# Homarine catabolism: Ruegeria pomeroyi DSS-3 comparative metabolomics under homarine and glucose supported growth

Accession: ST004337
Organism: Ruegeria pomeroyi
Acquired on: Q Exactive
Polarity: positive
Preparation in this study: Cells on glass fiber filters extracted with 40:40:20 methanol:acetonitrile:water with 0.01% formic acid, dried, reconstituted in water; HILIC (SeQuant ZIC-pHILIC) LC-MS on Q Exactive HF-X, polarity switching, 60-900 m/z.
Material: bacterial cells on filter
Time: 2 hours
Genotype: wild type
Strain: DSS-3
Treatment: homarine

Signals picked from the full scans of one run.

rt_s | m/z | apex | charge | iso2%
6 | 100.0874 | 1.9e5 | - | -
6 | 69.0455 | 1.9e5 | - | -
6 | 98.0606 | 1.8e5 | - | -
6 | 130.0501 | 1.5e5 | - | -
6 | 103.0507 | 1.2e5 | - | -
6 | 163.0980 | 1.1e5 | - | -
6 | 127.0504 | 1.0e5 | - | -
6 | 70.0407 | 8.8e4 | - | -
6 | 226.0535 | 8.6e4 | - | -
6 | 128.0456 | 6.9e4 | - | -
6 | 153.1274 | 4.2e4 | - | -
6 | 153.0909 | 3.8e4 | - | -
6 | 169.1225 | 2.4e4 | - | -
7 | 115.0506 | 1.8e5 | - | -
7 | 115.0757 | 1.5e5 | - | -
7 | 95.0190 | 1.4e5 | - | -
7 | 109.1016 | 1.2e5 | - | -
7 | 97.0654 | 1.1e5 | - | -
7 | 170.0271 | 1.0e5 | - | -
7 | 143.1067 | 9.1e4 | - | -
7 | 230.0849 | 4.7e4 | - | -
7 | 392.2877 | 3.8e4 | - | -
7 | 151.1118 | 3.7e4 | - | -
7 | 108.0449 | 3.5e4 | - | -
7 | 165.0910 | 3.4e4 | - | -
7 | 171.1381 | 3.1e4 | - | -
7 | 157.1225 | 2.9e4 | - | -
7 | 125.0964 | 2.5e4 | - | -
8 | 89.0352 | 1.7e5 | - | -
8 | 316.2849 | 1.3e5 | - | -
8 | 115.1234 | 1.2e5 | - | -
8 | 259.1477 | 1.1e5 | - | -
8 | 116.1074 | 9.7e4 | - | -
8 | 96.0813 | 9.0e4 | - | -
8 | 129.1389 | 8.6e4 | - | -
8 | 360.3111 | 8.1e4 | - | -
8 | 98.0970 | 8.0e4 | - | -
8 | 128.0709 | 7.8e4 | - | -
8 | 125.1075 | 6.8e4 | - | -
8 | 299.2583 | 6.7e4 | - | -
8 | 129.1025 | 6.5e4 | - | -
8 | 119.0688 | 6.4e4 | - | -
8 | 160.0969 | 6.1e4 | - | -
8 | 86.0971 | 6.0e4 | - | -
8 | 113.0462 | 5.6e4 | - | -
8 | 155.1180 | 5.3e4 | - | -
8 | 113.0826 | 5.1e4 | - | -
8 | 169.0973 | 4.6e4 | - | -
8 | 156.1021 | 4.5e4 | - | -
8 | 132.1021 | 4.5e4 | - | -
8 | 60.0564 | 4.5e4 | - | -
8 | 153.1024 | 4.5e4 | - | -
8 | 137.0711 | 4.2e4 | - | -
8 | 145.0973 | 3.5e4 | - | -
8 | 99.0671 | 2.4e4 | - | -
9 | 130.0613 | 1.5e5 | - | -
9 | 136.0619 | 1.0e5 | - | -
9 | 157.1701 | 6.1e4 | - | -
9 | 396.3953 | 5.5e4 | - | -
9 | 384.4031 | 4.1e4 | - | -
9 | 144.1384 | 3.8e4 | - | -
9 | 352.2595 | 3.4e4 | - | -
9 | 98.9847 | 3.2e4 | - | -
10 | 339.3454 | 1.0e5 | - | -
10 | 256.2637 | 4.2e4 | - | -
10 | 162.0762 | 3.5e4 | - | -
10 | 521.3587 | 3.5e4 | - | -
10 | 268.1546 | 2.9e4 | - | -
10 | 365.3165 | 1.8e4 | - | -
11 | 89.1079 | 5.1e4 | - | -
11 | 463.1468 | 1.6e4 | - | -
11 | 149.0599 | 1.6e4 | - | -
12 | 60.0582 | 6.7e4 | - | -
12 | 296.0455 | 4.9e4 | - | -
12 | 141.0470 | 3.0e4 | - | -
12 | 286.2126 | 2.9e4 | - | -
12 | 358.2014 | 1.8e4 | - | -
13 | 107.9672 | 2.7e4 | - | -
14 | 137.1075 | 3.3e4 | - | -
15 | 105.0449 | 4.2e4 | - | -
17 | 136.0217 | 1.3e5 | - | -
17 | 208.1698 | 2.9e4 | - | -
17 | 709.5153 | 1.7e4 | - | -
18 | 537.1662 | 2.7e4 | - | -
18 | 358.2338 | 2.4e4 | - | -
18 | 184.8891 | 2.3e4 | - | -
18 | 134.0966 | 2.1e4 | - | -
18 | 133.0635 | 2.0e4 | - | -
19 | 424.3634 | 1.6e4 | - | -
20 | 136.0759 | 9.5e4 | - | -
20 | 273.2538 | 3.0e4 | - | -
21 | 94.0657 | 1.8e5 | 1 | -
21 | 112.1125 | 2.0e4 | - | -
22 | 708.5115 | 2.9e4 | - | -
22 | 65.0268 | 1.7e4 | - | -
23 | 127.0729 | 5.2e4 | - | -
23 | 152.0475 | 3.5e4 | - | -
23 | 275.1173 | 2.0e4 | - | -
24 | 133.0635 | 2.1e4 | - | -
25 | 144.9276 | 6.7e4 | - | -
25 | 133.0762 | 2.8e4 | - | -
26 | 151.1312 | 3.2e4 | - | -
26 | 384.3586 | 3.2e4 | - | -
26 | 159.0766 | 1.9e4 | - | -
27 | 129.0661 | 1.1e5 | - | -
27 | 78.9564 | 2.6e4 | - | -
28 | 62.9825 | 5.2e4 | - | -
29 | 104.0374 | 2.6e4 | - | -
29 | 73.0655 | 1.8e4 | - | -
29 | 394.3527 | 1.7e4 | - | -
33 | 133.0632 | 2.6e4 | - | -
33 | 151.1231 | 1.6e4 | - | -
34 | 244.2637 | 2.8e4 | - | -
35 | 93.0408 | 6.6e4 | - | -
35 | 127.0729 | 5.5e4 | - | -
36 | 150.0915 | 2.2e4 | - | -
36 | 79.0424 | 1.8e4 | - | -
36 | 130.0654 | 1.8e4 | - | -
37 | 128.9537 | 1.5e5 | - | -
37 | 158.1541 | 2.4e4 | - | -
39 | 228.2324 | 2.1e4 | - | -
40 | 538.1637 | 1.8e4 | - | -
40 | 162.1108 | 2.3e4 | - | -
40 | 438.3793 | 1.8e4 | - | -
41 | 60.0582 | 5.6e4 | - | -
43 | 193.1589 | 2.0e4 | - | -
45 | 165.1388 | 2.3e4 | - | -
46 | 373.9949 | 1.8e4 | - | -
48 | 334.3107 | 1.6e4 | - | -
49 | 332.1858 | 2.4e4 | - | -
49 | 163.0755 | 2.2e4 | - | -
49 | 165.1469 | 1.9e4 | - | -
50 | 80.0502 | 1.8e5 | - | -
50 | 193.0950 | 2.1e4 | - | -
53 | 177.0548 | 5.9e4 | - | -
54 | 133.0636 | 2.6e4 | - | -
56 | 278.2116 | 2.0e4 | - | -
58 | 492.3242 | 5.6e4 | 1 | -
58 | 279.1593 | 2.6e4 | - | -
59 | 133.0634 | 2.3e4 | - | -
60 | 175.1231 | 6.8e4 | - | -
60 | 220.1333 | 6.4e4 | - | -
61 | 217.1073 | 1.7e4 | - | -
62 | 316.1885 | 5.4e4 | - | -
64 | 256.1657 | 3.2e4 | - | -
65 | 250.9880 | 4.6e4 | - | -
65 | 277.0952 | 2.1e4 | - | -
65 | 212.0329 | 2.0e4 | - | -
65 | 475.2976 | 1.9e4 | - | -
65 | 147.0806 | 1.6e4 | - | -
66 | 148.1122 | 3.4e4 | - | -
66 | 234.1854 | 3.0e4 | - | -
66 | 139.0504 | 2.5e4 | - | -
66 | 400.8876 | 2.0e4 | - | -
66 | 189.1388 | 1.7e4 | - | -
67 | 170.1177 | 5.0e4 | - | -
67 | 336.3262 | 3.3e4 | - | -
67 | 229.1994 | 2.5e4 | - | -
67 | 445.1650 | 2.2e4 | - | -
67 | 179.1261 | 2.1e4 | - | -
68 | 243.2069 | 2.5e4 | - | -
68 | 145.9856 | 2.1e4 | - | -
69 | 84.0580 | 2.2e4 | - | -
70 | 235.0807 | 2.9e4 | - | -
70 | 188.1283 | 1.7e4 | - | -
70 | 426.7168 | 5.4e4 | - | -
70 | 343.2955 | 4.4e4 | - | -
70 | 107.0707 | 2.5e4 | - | -
70 | 213.0938 | 1.7e4 | - | -
71 | 315.3007 | 3.8e4 | - | -
72 | 462.3537 | 1.6e5 | 2 | -
72 | 91.0297 | 1.3e5 | - | -
72 | 702.4981 | 8.0e4 | - | -
72 | 105.0452 | 6.4e4 | - | -
72 | 161.0963 | 5.8e4 | - | -
73 | 426.2156 | 1.7e5 | - | -
73 | 491.3741 | 1.5e5 | - | -
73 | 763.4153 | 1.4e5 | - | -
73 | 433.3321 | 1.2e5 | - | -
73 | 788.5737 | 1.1e5 | - | -
73 | 240.1425 | 9.3e4 | - | -
73 | 194.1178 | 7.1e4 | - | -
73 | 137.1155 | 6.8e4 | - | -
74 | 681.3452 | 1.9e5 | 1 | -
74 | 446.2924 | 1.4e5 | - | -
74 | 540.3741 | 1.3e5 | - | -
74 | 596.3806 | 1.2e5 | - | -
74 | 572.4009 | 9.7e4 | - | -
74 | 226.8884 | 9.7e4 | - | -
74 | 570.4222 | 9.1e4 | - | -
74 | 504.2431 | 8.4e4 | - | -
74 | 630.3252 | 8.3e4 | - | -
74 | 460.3085 | 6.9e4 | - | -
74 | 290.2690 | 4.9e4 | - | -
75 | 586.4163 | 1.6e5 | - | -
75 | 611.3295 | 1.5e5 | - | -
75 | 600.4309 | 1.3e5 | - | -
75 | 588.3156 | 1.3e5 | - | -
75 | 888.4439 | 1.2e5 | - | -
75 | 512.3444 | 1.1e5 | - | -
75 | 644.4574 | 9.4e4 | - | -
75 | 612.4337 | 8.0e4 | - | -
75 | 599.3881 | 7.6e4 | - | -
75 | 520.3650 | 6.7e4 | - | -
76 | 730.5317 | 1.8e5 | 1 | -
76 | 88.0511 | 1.7e5 | - | -
76 | 571.8333 | 1.6e5 | - | -
76 | 658.2909 | 1.5e5 | - | -
76 | 694.3285 | 1.5e5 | - | -
76 | 564.7917 | 1.5e5 | - | -
76 | 596.2917 | 1.5e5 | - | -
76 | 391.2844 | 1.5e5 | - | -
76 | 424.3057 | 1.4e5 | - | -
76 | 468.3170 | 1.4e5 | - | -
76 | 628.3166 | 1.2e5 | - | -
76 | 656.3489 | 1.2e5 | - | -
76 | 402.2655 | 1.0e5 | - | -
76 | 252.1661 | 1.0e5 | - | -
76 | 658.4719 | 8.0e4 | - | -
76 | 688.4853 | 7.9e4 | - | -
77 | 482.3332 | 1.8e5 | - | -
77 | 496.3479 | 1.7e5 | - | -
77 | 668.3482 | 1.4e5 | - | -
77 | 554.3889 | 1.2e5 | - | -
77 | 462.3241 | 1.1e5 | - | -
77 | 404.2818 | 1.0e5 | - | -
77 | 630.4407 | 1.0e5 | - | -
77 | 433.2414 | 6.6e4 | - | -
78 | 506.3499 | 1.7e5 | - | -
78 | 512.3802 | 1.5e5 | - | -
78 | 508.2387 | 1.5e5 | - | -
78 | 574.4144 | 1.1e5 | - | -
78 | 226.8839 | 9.7e4 | - | -
78 | 526.3585 | 8.8e4 | - | -
79 | 394.2435 | 1.7e5 | - | -
79 | 410.2285 | 1.4e5 | - | -
79 | 458.2534 | 1.4e5 | - | -
79 | 60.0582 | 1.2e5 | - | -
80 | 444.3438 | 1.9e5 | - | -
80 | 420.2230 | 1.6e5 | - | -
80 | 448.3082 | 1.6e5 | - | -
80 | 602.3005 | 1.3e5 | - | -
80 | 434.2209 | 1.3e5 | - | -
80 | 444.2227 | 1.1e5 | - | -
80 | 564.3910 | 9.7e4 | - | -
80 | 440.2861 | 6.6e4 | - | -
80 | 410.2750 | 1.6e5 | - | -
80 | 600.3211 | 1.0e5 | - | -
80 | 614.2997 | 8.2e4 | - | -
80 | 367.2519 | 8.1e4 | - | -
81 | 95.0245 | 1.9e5 | - | -
81 | 538.2863 | 1.7e5 | - | -
81 | 424.3266 | 1.6e5 | - | -
81 | 366.2851 | 1.4e5 | - | -
81 | 415.2112 | 1.3e5 | - | -
81 | 396.2594 | 1.1e5 | - | -
81 | 70.0659 | 1.1e5 | - | -
81 | 589.2889 | 1.0e5 | - | -
81 | 516.3736 | 1.0e5 | - | -
81 | 460.2530 | 8.6e4 | - | -
82 | 454.3012 | 1.6e5 | - | -
82 | 473.2647 | 1.5e5 | - | -
82 | 64.0165 | 1.0e5 | - | -
82 | 99.0558 | 7.0e4 | - | -
83 | 315.1958 | 1.1e5 | - | -
83 | 600.2844 | 1.0e5 | - | -
83 | 486.3645 | 9.8e4 | - | -
83 | 273.1848 | 8.7e4 | - | -
83 | 102.0666 | 8.7e4 | - | -
83 | 536.1653 | 8.0e4 | - | -
83 | 630.2968 | 7.3e4 | - | -
83 | 502.3586 | 7.3e4 | - | -
84 | 287.2005 | 1.2e5 | - | -
84 | 346.2018 | 9.6e4 | - | -
84 | 390.2655 | 9.5e4 | - | -
84 | 277.1797 | 7.6e4 | - | -
84 | 532.3693 | 7.2e4 | - | -
84 | 410.2523 | 6.9e4 | - | -
84 | 292.1909 | 6.4e4 | - | -
85 | 425.3107 | 1.4e5 | - | -
85 | 397.1470 | 1.2e5 | - | -
85 | 470.2238 | 9.9e4 | - | -
85 | 313.1798 | 9.8e4 | - | -
85 | 331.1902 | 9.3e4 | - | -
85 | 269.1538 | 8.3e4 | - | -
85 | 333.2059 | 7.9e4 | - | -
85 | 418.2608 | 6.5e4 | - | -
86 | 426.1972 | 1.8e5 | - | -
86 | 81.0454 | 1.6e5 | - | -
86 | 84.0644 | 1.5e5 | - | -
86 | 382.1708 | 1.3e5 | - | -
86 | 330.2067 | 1.2e5 | - | -
86 | 336.2168 | 1.2e5 | - | -
86 | 348.2164 | 1.1e5 | - | -
86 | 472.3480 | 9.3e4 | - | -
86 | 313.1436 | 7.5e4 | - | -
86 | 376.2137 | 7.0e4 | - | -
86 | 428.3224 | 7.0e4 | - | -
86 | 307.1538 | 6.9e4 | - | -
86 | 380.2430 | 6.8e4 | - | -
86 | 360.2384 | 6.6e4 | - | -
87 | 410.2025 | 1.9e5 | - | -
87 | 456.3173 | 1.3e5 | - | -
87 | 287.1639 | 1.1e5 | - | -
87 | 532.2606 | 1.0e5 | - | -
87 | 426.2332 | 9.8e4 | - | -
87 | 379.1714 | 9.4e4 | - | -
87 | 424.2175 | 9.4e4 | - | -
87 | 319.1903 | 9.4e4 | - | -
87 | 352.2113 | 8.5e4 | - | -
87 | 334.1864 | 8.0e4 | - | -
87 | 75.1005 | 8.0e4 | - | -
87 | 283.1693 | 7.4e4 | - | -
87 | 289.1799 | 6.1e4 | - | -
87 | 347.0874 | 6.0e4 | - | -
88 | 325.1257 | 1.9e5 | - | -
88 | 308.2066 | 1.9e5 | - | -
88 | 628.2814 | 1.8e5 | - | -
88 | 380.1915 | 1.7e5 | - | -
88 | 303.1954 | 1.6e5 | - | -
88 | 285.1849 | 1.5e5 | - | -
88 | 301.1798 | 1.5e5 | - | -
88 | 255.1589 | 1.2e5 | - | -
88 | 512.2706 | 1.1e5 | - | -
88 | 317.1751 | 9.1e4 | - | -
88 | 305.1743 | 7.5e4 | - | -
88 | 360.2177 | 6.8e4 | - | -
88 | 304.1905 | 6.7e4 | - | -
88 | 105.0450 | 6.0e4 | - | -
88 | 249.1485 | 5.8e4 | - | -
88 | 518.3534 | 4.7e4 | - | -
89 | 291.1439 | 1.5e5 | - | -
89 | 366.1763 | 1.2e5 | - | -
89 | 340.2591 | 9.4e4 | - | -
89 | 318.2064 | 8.8e4 | - | -
89 | 452.2661 | 8.4e4 | - | -
89 | 291.1954 | 8.2e4 | - | -
89 | 460.3114 | 7.2e4 | - | -
89 | 414.3058 | 6.7e4 | - | -
89 | 486.3286 | 6.0e4 | - | -
89 | 436.2701 | 6.0e4 | - | -
89 | 296.1858 | 4.8e4 | - | -
89 | 368.2064 | 4.7e4 | - | -
89 | 458.3328 | 1.8e5 | - | -
89 | 299.1641 | 1.0e5 | - | -
89 | 195.1381 | 1.0e5 | - | -
89 | 350.2323 | 8.9e4 | - | -
89 | 305.2113 | 8.7e4 | - | -
89 | 332.2221 | 8.6e4 | - | -
89 | 398.2391 | 8.5e4 | - | -
89 | 272.1857 | 7.7e4 | - | -
89 | 213.1485 | 7.4e4 | - | -
89 | 275.2009 | 7.3e4 | - | -
89 | 226.8787 | 6.9e4 | - | -
89 | 376.2325 | 6.0e4 | - | -
89 | 259.1477 | 4.7e4 | - | -
90 | 221.1538 | 7.3e4 | - | -
90 | 227.1641 | 6.0e4 | - | -
90 | 300.2173 | 5.2e4 | - | -
91 | 400.2905 | 1.8e5 | - | -
91 | 378.2126 | 9.5e4 | - | -
91 | 294.2063 | 9.0e4 | - | -
91 | 428.2856 | 8.6e4 | - | -
91 | 273.1487 | 8.0e4 | - | -
91 | 334.2011 | 7.7e4 | - | -
91 | 257.1537 | 7.4e4 | - | -
91 | 279.1587 | 6.7e4 | - | -
91 | 406.2074 | 6.7e4 | - | -
91 | 258.2064 | 6.2e4 | - | -
91 | 310.1651 | 6.1e4 | - | -
91 | 226.1591 | 5.9e4 | - | -
91 | 261.1850 | 5.5e4 | - | -
91 | 272.1426 | 5.3e4 | - | -
91 | 354.2279 | 5.3e4 | - | -
91 | 251.2006 | 5.1e4 | - | -
91 | 98.9846 | 4.8e4 | - | -
92 | 310.2221 | 1.2e5 | - | -
92 | 249.1851 | 7.2e4 | - | -
92 | 267.1955 | 7.0e4 | - | -
92 | 235.1541 | 7.0e4 | - | -
92 | 253.1798 | 6.9e4 | - | -
92 | 239.1642 | 6.5e4 | - | -
92 | 557.2997 | 5.7e4 | - | -
92 | 308.1344 | 4.5e4 | - | -
93 | 352.1967 | 1.7e5 | - | -
93 | 190.0500 | 1.2e5 | - | -
93 | 312.1655 | 1.1e5 | - | -
93 | 167.1068 | 1.1e5 | - | -
93 | 570.2772 | 1.1e5 | - | -
93 | 354.2125 | 9.0e4 | - | -
93 | 274.1650 | 8.7e4 | - | -
93 | 504.3369 | 8.1e4 | - | -
93 | 444.3165 | 7.8e4 | - | -
93 | 474.3275 | 6.9e4 | - | -
93 | 219.1381 | 6.8e4 | - | -
93 | 356.2643 | 6.8e4 | - | -
93 | 264.1806 | 6.0e4 | - | -
93 | 414.2695 | 5.9e4 | - | -
93 | 488.3432 | 5.7e4 | - | -
93 | 330.1910 | 5.4e4 | - | -
